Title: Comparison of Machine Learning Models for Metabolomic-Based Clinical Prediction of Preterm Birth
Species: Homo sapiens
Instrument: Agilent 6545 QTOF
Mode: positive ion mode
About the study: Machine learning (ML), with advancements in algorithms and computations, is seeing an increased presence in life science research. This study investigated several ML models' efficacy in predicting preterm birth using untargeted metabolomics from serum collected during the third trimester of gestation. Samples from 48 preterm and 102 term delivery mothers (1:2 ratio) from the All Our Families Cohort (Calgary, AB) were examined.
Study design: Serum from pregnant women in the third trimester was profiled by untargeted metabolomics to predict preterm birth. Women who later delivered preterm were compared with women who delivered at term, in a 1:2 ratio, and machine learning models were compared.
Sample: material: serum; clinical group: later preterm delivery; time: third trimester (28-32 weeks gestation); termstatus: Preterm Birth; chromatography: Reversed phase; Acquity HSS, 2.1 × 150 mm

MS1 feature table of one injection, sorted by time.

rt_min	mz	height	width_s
13.11	406.328	1.1e3	9
13.12	563.427	7.2e2	3
13.12	339.182	5.3e2	5
13.12	140.068	4.8e2	2
13.12	218.919	3.1e2	11
13.12	341.178	2.5e2	2
13.12	274.273	5.5e2	20
13.12	491.369	3.9e2	4
13.12	266.172	3.0e2	2
13.16	460.268	5.7e2	21
13.16	708.510	5.7e2	13
13.17	388.210	3.1e2	3
13.19	254.247	4.0e2	53
13.20	437.192	3.0e2	2
13.21	379.917	2.9e2	3
13.22	504.322	2.9e2	2
13.24	80.940	3.6e2	9
13.24	437.192	3.2e2	18
13.25	247.166	4.0e2	45
13.25	226.217	2.9e2	7
13.26	203.931	3.3e2	9
13.28	100.956	3.1e2	2
13.30	101.071	2.7e2	7
13.31	337.104	3.9e2	10
13.33	269.207	3.0e2	8
13.39	362.925	2.6e2	4
13.43	111.020	3.2e2	5
13.43	298.346	3.3e2	4
13.44	708.509	2.5e2	3
13.45	101.071	3.8e2	3
13.46	180.138	5.1e2	155
13.47	203.931	3.2e2	2
13.48	352.896	3.7e2	10
13.48	117.979	3.7e2	3
13.49	240.232	2.7e2	8
13.50	337.104	3.4e2	13
13.54	245.880	2.7e2	2
13.54	203.931	3.3e2	3
13.54	161.969	2.7e2	4
13.56	274.273	2.9e2	11
13.57	362.925	2.5e2	2
13.59	145.985	4.6e2	100
13.59	269.208	2.8e2	11
13.60	90.976	4.1e2	16
13.62	352.896	3.1e2	2
13.62	80.947	3.1e2	3
13.63	101.071	3.0e2	4
13.65	203.931	3.2e2	17
13.69	117.959	2.9e2	6
13.70	240.232	2.8e2	4
13.71	274.273	3.4e2	14
13.73	226.217	2.7e2	5
13.74	117.959	2.9e2	3
13.75	298.346	3.3e2	13
13.75	286.906	2.6e2	6
13.80	437.192	3.2e2	8
13.80	102.956	2.9e2	2
13.80	201.976	2.8e2	2
13.80	337.104	4.5e2	18
13.81	101.965	3.0e2	4
13.82	147.952	2.4e2	2
13.86	102.956	3.0e2	2
13.86	226.216	2.5e2	2
13.86	352.896	2.9e2	7
13.90	80.940	4.9e2	6
13.95	494.565	6.4e2	66
13.95	298.345	2.6e2	4
13.96	77.940	3.7e2	10
13.96	90.976	4.4e2	36
13.96	102.956	3.0e2	3
13.98	633.148	3.1e2	2
13.99	522.596	1.1e3	77
13.99	286.906	3.5e2	13
14.01	269.208	3.1e2	3
14.04	102.956	3.2e2	6
14.04	80.940	3.2e2	6
14.05	101.071	3.1e2	2
14.05	414.326	5.8e2	177
14.05	123.964	4.2e2	25
14.06	254.247	3.4e2	9
14.07	226.217	3.1e2	10
14.07	240.232	2.9e2	3
14.07	460.268	4.7e2	20
14.08	388.210	4.5e2	5
14.08	382.224	3.1e2	4
14.09	274.273	4.2e2	30
14.09	147.952	3.1e2	7
14.09	708.509	4.1e2	12
14.09	426.249	2.8e2	3
14.11	187.983	3.5e2	3
14.12	298.346	3.1e2	3
14.14	130.159	4.8e2	75
14.15	352.896	3.1e2	12
14.17	437.192	3.2e2	13
14.18	523.599	4.3e2	76
14.19	123.964	3.0e2	6
14.20	80.940	4.0e2	18
14.20	101.071	3.0e2	3
14.21	337.104	3.4e2	18
14.23	352.896	2.6e2	4
14.23	147.952	3.2e2	6
14.27	226.217	2.6e2	4
14.28	254.247	3.8e2	14
14.28	306.894	3.4e2	12
14.30	338.340	3.6e2	3
14.30	126.967	3.3e2	8
14.33	187.983	3.8e2	16
14.36	247.167	3.2e2	7
14.36	123.964	3.0e2	16
14.38	95.951	2.8e2	5
14.41	436.341	8.1e2	5
14.43	247.166	3.6e2	9
14.43	282.277	2.5e2	2
14.44	269.208	3.7e2	16
14.44	118.086	3.1e2	2
14.46	90.976	3.7e2	6
14.47	147.952	3.1e2	10
14.49	126.967	4.1e2	8
14.49	298.346	2.6e2	4
14.53	306.894	2.5e2	2
14.54	629.233	2.5e2	2
14.55	388.210	3.0e2	5
14.56	585.269	1.1e3	6
14.59	413.266	2.4e2	3
14.62	274.273	4.2e2	25
14.62	123.964	3.3e2	9
14.62	240.232	3.1e2	4
14.63	254.247	3.4e2	16
14.65	294.938	2.4e2	4
14.67	460.268	3.3e2	28
14.68	146.955	2.8e2	4
14.69	112.018	4.6e2	15
14.69	118.086	4.2e2	10
14.70	80.940	3.0e2	7
14.70	708.510	3.0e2	6
14.70	144.962	4.2e2	15
14.71	102.956	6.8e2	16
14.71	100.076	4.8e2	12
14.71	430.913	3.4e2	2
14.72	77.940	9.6e2	15
14.72	95.951	4.5e2	22
14.73	161.969	6.2e2	26
14.73	125.972	4.6e2	17
14.74	286.906	1.0e3	13
14.74	57.934	3.2e2	7
14.74	205.969	3.0e2	6
14.74	226.217	2.6e2	3
14.74	79.997	5.0e2	10
14.74	99.512	4.9e2	5
14.75	111.020	1.1e3	12
14.75	117.979	1.1e3	17
14.75	174.956	8.8e2	9
14.75	116.952	8.2e2	14
14.75	84.945	7.0e2	13
14.75	187.983	6.0e2	14
14.75	176.953	5.7e2	11
14.75	133.930	1.1e3	10
14.75	93.956	9.2e2	13
14.75	92.006	9.2e2	8
14.75	188.978	8.1e2	15
14.75	119.974	4.5e2	16
14.75	74.938	3.3e2	5
14.75	156.990	3.2e2	6
14.76	92.503	1.1e3	8
14.76	252.973	5.0e2	27
14.76	70.991	7.5e2	7
14.76	135.926	6.6e2	9
14.76	92.948	5.9e2	12
14.76	138.979	4.5e2	9
14.76	246.880	2.7e2	4
14.77	101.964	8.8e2	14
14.77	147.952	6.1e2	15
14.78	126.967	7.5e2	12
14.78	162.945	4.9e2	12
14.78	247.877	2.5e2	3
14.79	163.075	3.0e2	3
14.80	158.154	2.7e2	2
14.83	663.451	2.5e2	3
14.86	423.250	4.2e2	24
14.92	395.219	3.0e2	8
15.07	430.912	3.2e2	7
15.10	294.938	3.2e2	6
15.17	430.912	2.8e2	2
15.18	925.015	3.2e2	2
15.39	430.912	3.2e2	6
15.42	925.013	3.3e2	23
15.53	430.913	3.4e2	13
15.78	338.340	2.4e2	3
15.80	430.911	2.7e2	3
15.86	959.961	3.8e2	140
15.93	925.014	3.5e2	12
15.95	430.911	3.0e2	3
15.99	294.938	4.3e2	4
16.00	430.912	3.3e2	6
16.15	925.014	3.4e2	22
16.21	430.912	3.1e2	7
16.42	430.911	3.4e2	4
16.50	430.913	3.0e2	2
16.54	143.033	2.8e2	5
16.54	59.060	2.4e2	3
